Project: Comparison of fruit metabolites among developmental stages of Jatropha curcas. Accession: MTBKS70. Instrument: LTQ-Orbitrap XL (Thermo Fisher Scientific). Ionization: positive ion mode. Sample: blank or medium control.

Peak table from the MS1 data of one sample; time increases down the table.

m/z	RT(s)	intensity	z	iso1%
287.241	1266	1.6e4	-	-
237.187	1268	5.4e4	-	-
885.244	1268	3.0e4	-	-
318.227	1268	2.5e4	-	-
604.282	1268	2.0e4	-	-
167.055	1270	5.0e4	-	-
150.044	1270	2.9e4	-	-
557.126	1270	2.9e4	-	-
209.102	1270	2.6e4	-	-
225.112	1270	1.9e4	-	-
367.100	1270	1.8e4	-	-
191.092	1272	6.1e4	-	-
556.238	1272	4.6e4	-	-
526.228	1272	2.3e4	-	-
612.208	1272	2.1e4	-	-
540.243	1272	2.1e4	-	-
266.160	1272	1.7e4	-	-
318.191	1272	1.6e4	-	-
496.217	1274	7.5e4	-	-
380.042	1276	2.6e4	-	-
1148.760	1276	2.0e4	-	-
329.324	1276	1.9e4	-	-
547.332	1278	5.0e4	-	-
535.270	1278	2.1e4	-	-
356.243	1278	2.0e4	-	-
198.930	1278	1.7e4	-	-
187.169	1278	1.7e4	-	-
369.118	1282	4.7e4	-	-
402.269	1282	2.5e4	-	-
307.990	1282	2.0e4	-	-
243.122	1282	1.8e4	-	-
381.135	1282	1.8e4	-	-
399.163	1284	6.3e4	-	-
144.031	1284	1.9e4	-	-
546.612	1284	1.9e4	-	-
132.523	1284	1.8e4	-	-
415.197	1285	3.4e4	-	-
534.936	1285	2.9e4	-	-
553.930	1285	1.9e4	-	-
618.275	1287	2.7e4	-	-
616.260	1287	2.6e4	-	-
215.164	1287	1.9e4	-	-
289.146	1287	1.7e4	-	-
900.256	1291	3.1e4	-	-
883.229	1291	2.7e4	-	-
188.723	1291	1.7e4	-	-
363.178	1291	1.7e4	-	-
579.270	1291	1.6e4	-	-
578.337	1295	6.2e4	-	-
416.249	1295	4.4e4	-	-
1334.378	1295	2.7e4	-	-
374.144	1297	4.0e4	-	-
570.324	1297	2.5e4	-	-
320.189	1299	1.9e4	-	-
398.176	1301	5.6e4	2	40
434.116	1301	5.3e4	-	-
288.217	1301	2.7e4	-	-
578.158	1301	1.6e4	-	-
306.191	1303	1.7e4	-	-
235.186	1305	5.0e4	-	-
835.410	1305	3.5e4	-	-
415.699	1305	1.8e4	-	-
257.120	1305	1.8e4	-	-
281.196	1305	1.6e4	-	-
251.091	1307	7.5e4	-	-
233.081	1307	3.7e4	-	-
127.112	1309	2.2e4	-	-
593.150	1309	2.1e4	-	-
129.091	1309	1.6e4	-	-
430.174	1311	2.8e4	-	-
263.131	1312	1.9e4	-	-
415.169	1314	5.9e4	2	51
581.150	1314	2.8e4	-	-
271.136	1314	2.4e4	-	-
302.196	1314	1.9e4	-	-
318.191	1314	1.9e4	-	-
538.228	1316	4.1e4	-	-
503.191	1316	3.3e4	-	-
227.110	1318	2.8e4	-	-
446.296	1318	2.0e4	-	-
345.133	1320	3.0e4	-	-
148.018	1320	2.2e4	-	-
363.178	1320	2.0e4	-	-
200.136	1320	1.7e4	-	-
381.189	1320	1.6e4	-	-
549.160	1322	7.5e4	-	-
616.260	1322	5.8e4	-	-
570.218	1322	2.2e4	-	-
229.180	1322	2.0e4	-	-
251.125	1324	4.3e4	-	-
279.120	1326	7.0e4	-	-
568.238	1326	4.4e4	-	-
231.141	1328	5.5e4	-	-
570.254	1328	2.3e4	-	-
284.222	1328	1.6e4	-	-
584.233	1330	2.7e4	-	-
209.081	1330	2.2e4	-	-
289.070	1330	1.8e4	-	-
182.190	1332	6.3e4	-	-
556.941	1332	2.2e4	-	-
